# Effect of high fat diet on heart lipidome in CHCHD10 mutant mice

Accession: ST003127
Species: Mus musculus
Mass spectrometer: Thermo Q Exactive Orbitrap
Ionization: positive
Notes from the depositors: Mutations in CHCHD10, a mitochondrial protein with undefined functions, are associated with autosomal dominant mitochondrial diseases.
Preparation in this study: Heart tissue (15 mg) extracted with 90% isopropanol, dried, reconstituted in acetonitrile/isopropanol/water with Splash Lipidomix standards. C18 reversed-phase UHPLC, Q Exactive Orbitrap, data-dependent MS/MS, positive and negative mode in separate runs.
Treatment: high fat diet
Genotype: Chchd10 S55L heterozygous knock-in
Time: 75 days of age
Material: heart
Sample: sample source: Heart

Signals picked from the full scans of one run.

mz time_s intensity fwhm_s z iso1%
670.560 1208 5.6e5 16 - -
964.730 1208 5.0e5 7 1 58
806.508 1208 3.2e5 10 - -
337.273 1209 2.7e6 13 1 24
1163.751 1209 7.7e5 19 1 73
954.684 1209 4.9e5 8 1 63
424.414 1209 4.2e5 9 - -
1134.787 1209 4.0e5 7 - -
671.564 1209 3.9e5 10 - -
384.366 1209 3.7e5 5 - -
383.330 1209 3.2e5 13 - -
538.519 1209 2.9e5 13 - -
767.578 1211 1.3e6 8 1 46
853.679 1211 1.2e6 8 1 49
806.568 1211 9.8e5 19 - -
878.661 1211 6.2e5 9 1 59
806.644 1211 3.4e5 9 - -
707.502 1212 1.3e6 18 1 48
783.633 1212 1.1e6 7 1 48
716.558 1212 8.7e5 12 1 46
1185.731 1212 3.7e5 14 - -
728.601 1212 3.1e5 16 - -
886.627 1212 2.7e5 9 - -
824.613 1213 2.2e6 12 1 62
862.630 1213 1.6e6 9 1 55
827.662 1213 8.2e5 12 - -
700.567 1213 7.8e5 12 1 40
816.551 1213 7.3e5 15 1 40
799.604 1213 7.2e5 15 - -
872.717 1213 5.7e5 8 - -
1130.752 1213 5.4e5 6 1 63
639.496 1214 4.0e6 8 1 44
778.617 1214 3.5e6 9 1 45
681.485 1214 2.9e6 13 1 50
617.514 1214 1.8e6 9 1 51
655.470 1214 1.4e6 7 1 48
558.509 1214 1.2e6 9 1 39
563.465 1214 1.2e6 8 1 30
523.472 1214 9.1e5 9 1 36
365.305 1214 5.7e5 9 - -
631.566 1214 5.1e5 11 - -
1181.779 1214 4.6e5 20 - -
314.277 1214 4.5e5 9 - -
888.646 1214 4.3e5 9 - -
576.572 1214 3.8e5 8 - -
693.533 1214 3.4e5 15 - -
756.634 1215 4.7e6 9 1 58
822.635 1215 3.3e6 11 1 57
794.643 1215 1.2e6 14 - -
605.454 1215 6.8e5 13 - -
361.273 1215 5.2e5 8 - -
1108.771 1215 4.6e5 9 1 97
579.438 1215 3.0e5 7 - -
594.582 1215 2.7e5 9 - -
835.665 1215 2.6e5 9 - -
549.487 1216 2.2e6 11 1 33
589.480 1216 1.9e6 13 1 49
738.623 1216 1.4e6 11 1 54
285.242 1216 6.5e5 11 - -
567.498 1216 3.5e5 8 - -
651.534 1216 2.5e5 13 - -
584.525 1218 5.6e6 12 1 40
643.529 1218 3.5e6 11 1 42
1171.754 1218 3.0e6 12 1 75
736.587 1218 8.1e5 12 1 61
625.519 1218 7.3e5 14 1 48
852.586 1218 5.4e5 15 1 80
830.605 1219 5.1e6 9 1 62
795.635 1219 5.0e6 13 1 48
691.526 1219 2.2e6 19 1 50
825.684 1219 1.9e6 11 1 65
750.560 1219 1.6e6 45 1 58
669.544 1219 1.4e6 18 1 33
808.664 1219 5.4e5 9 1 65
683.488 1219 4.5e5 9 - -
387.289 1219 4.3e5 11 - -
870.620 1219 2.9e5 9 - -
697.365 1220 1.7e6 11 1 31
922.289 1220 5.7e5 9 1 84
757.593 1220 4.6e5 9 - -
847.668 1220 3.0e5 9 - -
830.652 1221 1.1e6 16 1 23
916.678 1222 1.4e6 9 1 72
876.799 1222 8.4e5 9 - -
311.258 1222 6.6e5 13 - -
782.650 1222 5.8e5 9 1 56
389.305 1222 2.9e5 7 - -
664.573 1222 2.7e5 5 - -
798.637 1224 1.8e6 14 - -
854.661 1224 7.1e5 11 1 59
1197.770 1224 5.1e5 12 - -
881.709 1224 4.6e5 9 1 62
905.710 1224 3.6e5 9 - -
821.650 1225 4.9e6 9 1 44
829.650 1225 3.2e6 15 - -
627.535 1225 2.2e6 9 1 50
770.603 1225 1.8e6 10 1 40
842.544 1225 1.2e6 8 1 44
818.543 1225 1.1e6 8 1 40
876.684 1225 1.0e6 12 1 56
848.554 1225 7.0e5 13 1 50
742.574 1225 4.8e5 9 1 40
474.402 1225 2.9e5 13 - -
914.722 1226 3.4e5 12 1 76
496.508 1226 3.0e5 5 - -
391.284 1227 8.5e5 188 - -
672.556 1227 4.8e5 8 - -
640.573 1227 3.8e5 7 - -
872.650 1227 2.7e5 8 - -
610.587 1228 3.4e6 9 1 41
1170.049 1228 7.0e5 7 1 69
796.620 1228 6.6e5 12 1 73
717.542 1228 5.7e5 14 1 54
282.279 1228 4.9e5 8 - -
753.635 1228 3.9e5 6 - -
684.578 1228 3.8e5 21 - -
673.559 1228 3.5e5 6 - -
895.574 1228 2.7e5 8 - -
667.671 1229 5.1e6 9 1 41
653.655 1229 4.3e6 9 1 51
593.514 1229 2.3e6 9 1 38
890.663 1229 2.3e6 9 1 51
624.603 1229 2.1e6 10 1 45
712.587 1229 1.9e6 16 1 53
639.638 1229 1.3e6 8 1 42
264.268 1229 1.3e6 9 1 20
550.628 1229 1.1e6 13 1 56
1162.065 1229 4.2e5 5 1 84
846.634 1229 4.2e5 8 - -
609.593 1229 3.1e5 7 - -
530.529 1230 3.4e6 9 1 41
652.587 1230 5.4e5 9 - -
518.529 1230 4.0e5 8 - -
683.484 1230 3.7e5 5 - -
822.601 1232 1.3e6 9 1 57
673.509 1232 2.5e5 8 - -
664.588 1233 2.5e6 9 1 45
737.057 1233 2.8e5 16 - -
972.734 1234 1.2e6 9 1 61
726.489 1234 6.0e5 8 1 64
263.237 1234 3.6e5 12 - -
700.473 1234 3.3e5 9 1 34
808.657 1234 3.2e5 13 - -
646.525 1234 2.6e5 19 - -
718.610 1235 2.3e6 10 1 49
1158.109 1235 1.8e6 8 1 81
826.662 1235 1.7e6 19 1 61
618.582 1235 1.4e6 10 1 49
994.715 1235 1.0e6 9 1 60
678.603 1235 1.0e6 9 1 58
709.498 1235 5.1e5 8 - -
807.608 1236 4.9e6 16 - -
798.600 1236 2.7e6 8 1 44
693.686 1236 2.7e6 8 1 46
679.671 1236 2.5e6 8 1 43
636.601 1236 2.0e6 8 1 48
556.545 1236 1.2e6 8 1 42
600.571 1236 1.1e6 9 1 42
744.625 1236 9.5e5 13 1 42
665.654 1236 8.0e5 7 1 44
820.584 1236 4.5e5 10 - -
719.544 1236 3.8e5 13 - -
630.522 1237 4.1e6 8 1 41
624.236 1237 3.6e6 9 1 62
1184.124 1237 1.6e6 7 1 100
665.511 1237 1.3e6 8 1 47
650.619 1237 1.2e6 7 1 44
553.389 1237 4.3e5 8 - -
262.253 1237 3.6e5 6 - -
923.607 1237 3.3e5 9 - -
392.288 1237 3.1e5 9 - -
660.556 1239 4.1e6 12 1 47
946.718 1239 3.4e6 9 1 64
968.699 1239 2.3e6 8 1 62
691.526 1239 1.8e6 9 1 53
707.501 1239 7.1e5 9 1 61
849.599 1239 3.3e5 12 - -
823.638 1239 3.0e5 12 - -
748.524 1239 2.7e5 7 - -
800.652 1240 3.3e6 8 1 55
644.597 1240 2.1e6 9 1 41
626.586 1240 1.2e6 9 1 47
714.587 1240 7.1e5 22 - -
928.707 1240 5.3e5 7 1 58
832.697 1240 2.9e5 8 - -
892.678 1241 3.2e6 9 1 50
746.605 1241 1.7e6 10 - -
854.603 1241 1.2e6 12 1 52
828.690 1241 9.7e5 10 1 60
903.653 1241 6.6e5 15 - -
666.579 1241 5.0e5 9 - -
570.457 1241 3.9e5 8 - -
744.207 1241 2.7e5 7 - -
802.572 1242 5.4e6 10 1 55
828.587 1242 2.2e6 15 1 56
726.541 1242 1.1e6 9 1 34
733.584 1242 6.7e5 8 - -
818.546 1242 5.7e5 7 - -
897.635 1242 2.6e5 5 - -
897.589 1242 2.5e5 6 - -
851.638 1243 5.4e6 9 1 52
775.669 1243 1.0e6 12 1 75
920.641 1243 8.3e5 10 1 53
774.658 1243 7.3e5 23 - -
738.601 1243 6.5e5 10 1 61
1022.751 1243 4.6e5 6 - -
874.698 1243 4.5e5 6 - -
848.685 1243 3.9e5 8 - -
715.589 1243 3.6e5 24 - -
807.572 1243 2.7e5 40 - -
1191.780 1244 3.0e6 27 1 67
904.657 1244 3.8e5 10 - -
866.661 1246 5.2e6 9 1 55
876.683 1246 6.1e5 10 1 54
1182.791 1246 5.4e5 19 - -
802.678 1247 1.2e6 9 1 62
625.517 1247 5.7e5 14 - -
647.501 1247 5.3e5 15 - -
552.607 1248 5.6e6 12 1 45
604.577 1248 4.9e6 11 - -
642.545 1248 3.5e6 11 1 44
385.273 1248 2.5e6 11 1 27
819.694 1248 2.1e6 9 1 62
645.543 1248 9.9e5 16 1 60
770.651 1248 8.1e5 9 1 48
896.636 1248 5.1e5 14 - -
588.557 1249 4.0e6 8 1 37
839.697 1249 1.8e6 11 1 52
569.540 1249 1.8e6 9 - -
668.561 1249 1.6e6 11 1 46
846.621 1249 1.5e6 13 1 57
706.573 1249 1.5e6 7 1 43
345.327 1249 8.5e5 9 - -
1165.765 1249 6.5e5 18 1 87
996.734 1249 5.8e5 12 - -
868.607 1249 3.7e5 15 - -
587.550 1249 3.5e5 6 - -
648.555 1249 3.4e5 12 - -
1198.088 1250 1.9e6 9 1 45
609.533 1250 1.5e6 12 - -
877.640 1250 8.6e5 13 1 46
810.151 1250 7.7e5 8 - -
823.161 1250 5.5e5 14 - -
647.630 1250 5.3e5 9 1 37
598.540 1250 4.1e5 12 - -
795.631 1250 4.0e5 11 1 77
872.635 1250 4.0e5 20 - -
1176.083 1250 3.9e5 14 - -
648.504 1250 3.7e5 8 - -
868.677 1251 4.3e6 12 1 57
732.585 1251 3.3e6 19 1 52
784.614 1251 1.0e6 12 - -
633.617 1251 8.8e5 12 1 42
673.514 1251 4.4e5 12 - -
806.642 1251 4.2e5 8 - -
712.609 1251 4.0e5 5 - -
1183.795 1251 3.4e5 18 - -
887.590 1251 3.4e5 8 - -
845.720 1251 3.3e5 11 - -
808.619 1253 2.1e6 14 - -
732.626 1253 4.6e5 20 1 72
773.587 1253 3.3e5 8 - -
695.517 1253 2.7e5 11 - -
894.627 1254 1.3e6 13 1 51
822.656 1254 6.1e5 9 - -
1177.085 1254 3.2e5 12 1 100
515.413 1254 3.2e5 14 - -
920.641 1255 5.6e5 13 1 65
762.637 1255 4.7e5 8 - -
728.599 1255 3.5e5 30 - -
997.741 1255 3.5e5 11 - -
631.469 1255 3.3e5 18 - -
871.618 1255 2.8e5 9 - -
841.648 1255 2.6e5 12 - -
568.566 1256 3.9e6 8 1 43
864.645 1256 1.1e6 11 1 59
615.496 1256 7.7e5 25 - -
818.607 1256 2.5e5 6 - -
1193.788 1257 9.1e5 11 - -
590.547 1257 7.2e5 8 1 54
1173.769 1257 4.5e5 21 - -
998.308 1257 4.5e5 7 1 64
742.617 1257 4.4e5 11 - -
997.308 1257 4.4e5 7 - -
996.310 1257 3.8e5 9 - -
604.537 1257 3.0e5 11 - -
712.585 1259 2.5e6 9 1 73
717.542 1259 1.0e6 8 1 56
822.642 1259 5.5e5 8 1 59
832.621 1259 3.6e5 9 - -
733.517 1259 3.5e5 12 - -
649.516 1260 5.4e6 12 1 45
670.576 1260 3.0e6 9 1 42
311.237 1260 6.4e5 9 1 26
771.636 1260 5.0e5 9 - -
653.550 1261 3.2e6 9 1 48
669.545 1261 2.8e6 9 1 48
341.305 1261 2.5e6 9 1 26
675.532 1261 1.9e6 9 1 41
665.490 1261 1.7e6 13 1 43
609.523 1261 1.4e6 8 - -
828.649 1261 1.4e6 26 1 62
728.618 1261 5.5e5 7 - -
635.541 1261 4.6e5 12 - -
776.505 1261 3.2e5 9 - -
1050.772 1261 3.0e5 11 - -
1190.099 1261 2.7e5 8 1 72
602.548 1262 4.8e6 11 1 38
667.527 1262 4.4e6 12 1 51
902.699 1262 1.3e6 9 1 64
800.616 1262 1.2e6 12 - -
850.632 1262 5.6e5 12 - -
624.602 1262 4.5e5 8 1 53
681.686 1262 3.8e5 7 1 53
646.545 1262 3.7e5 12 - -
1182.108 1262 3.2e5 6 1 85
785.232 1262 2.7e5 7 1 63
822.597 1262 2.6e5 12 1 55
806.605 1263 3.6e6 9 1 52
796.583 1263 2.1e6 12 1 52
758.603 1263 1.8e6 19 1 42
624.556 1263 1.5e6 11 1 43
683.501 1263 1.3e6 12 1 49
650.571 1263 1.1e6 11 1 44
629.512 1263 6.9e5 12 - -
818.564 1263 6.4e5 11 1 35
756.633 1263 6.2e5 15 1 42
782.649 1263 5.3e5 18 1 51
655.528 1263 5.0e5 11 - -
389.305 1263 3.7e5 9 - -
894.693 1263 3.2e5 15 1 65
635.578 1263 3.0e5 11 - -
758.641 1263 2.9e5 19 - -
793.613 1263 2.7e5 17 - -
474.402 1263 2.7e5 32 - -
709.517 1264 2.2e6 9 1 55
671.556 1264 1.1e6 9 1 57
828.588 1264 8.8e5 11 1 50
632.598 1264 8.6e5 21 1 46
716.618 1264 5.6e5 12 1 41
909.707 1264 5.0e5 13 1 66
664.622 1264 4.8e5 11 1 36
745.622 1264 4.0e5 9 - -
544.545 1264 3.0e5 11 - -
730.634 1264 2.8e5 8 - -
770.567 1266 1.8e6 11 1 47
612.592 1266 1.6e6 14 1 40
282.279 1266 5.0e5 11 - -
769.423 1266 2.7e5 7 - -
638.656 1267 3.3e6 9 1 47
610.626 1267 2.1e6 8 1 44
624.642 1267 1.9e6 9 1 50
609.604 1267 1.8e6 8 - -
1130.126 1267 1.7e6 6 1 96
1152.108 1267 1.2e6 6 1 65
960.734 1267 1.1e6 8 1 42
824.616 1267 1.0e6 9 - -
982.716 1267 9.2e5 9 1 60
764.640 1267 4.3e5 14 1 51
623.620 1268 1.6e6 9 - -
603.524 1268 1.3e6 9 1 32
876.684 1268 8.6e5 11 1 61
838.680 1268 8.5e5 15 - -
634.574 1268 6.2e5 11 - -
618.546 1268 5.1e5 11 1 54
1158.786 1268 4.7e5 8 1 67
310.310 1268 4.5e5 9 - -
600.536 1268 4.2e5 8 - -
1136.802 1268 3.9e5 8 1 77
650.618 1268 3.7e5 9 - -
707.702 1268 3.1e5 9 - -
1171.142 1268 3.1e5 6 - -
574.520 1268 3.0e5 7 - -
720.671 1268 2.6e5 7 - -
832.663 1269 5.0e6 8 1 51
628.564 1269 4.6e6 9 1 41
810.683 1269 2.7e6 8 1 49
830.662 1269 1.4e6 18 1 56
792.669 1269 8.1e5 8 1 48
848.638 1269 6.7e5 8 1 46
623.501 1269 4.5e5 8 - -
744.589 1270 2.9e5 18 1 46
735.533 1270 2.7e5 13 - -
827.699 1272 3.5e6 14 1 55
804.647 1272 9.9e5 11 1 48
849.682 1272 5.3e5 9 1 61
590.550 1272 2.8e5 7 - -
685.435 1272 2.6e5 23 - -
568.566 1273 1.0e6 8 - -
654.579 1273 4.7e5 18 1 53
880.675 1273 4.2e5 8 1 68
699.596 1273 3.6e5 21 - -
811.664 1274 1.3e6 8 1 63
822.623 1274 1.1e6 6 1 54
855.693 1274 3.8e5 10 - -
839.682 1274 3.3e5 12 - -
833.710 1275 2.4e6 11 1 51
766.655 1275 1.8e6 10 1 57
839.639 1275 1.7e6 10 1 51
774.637 1275 1.3e6 10 1 41
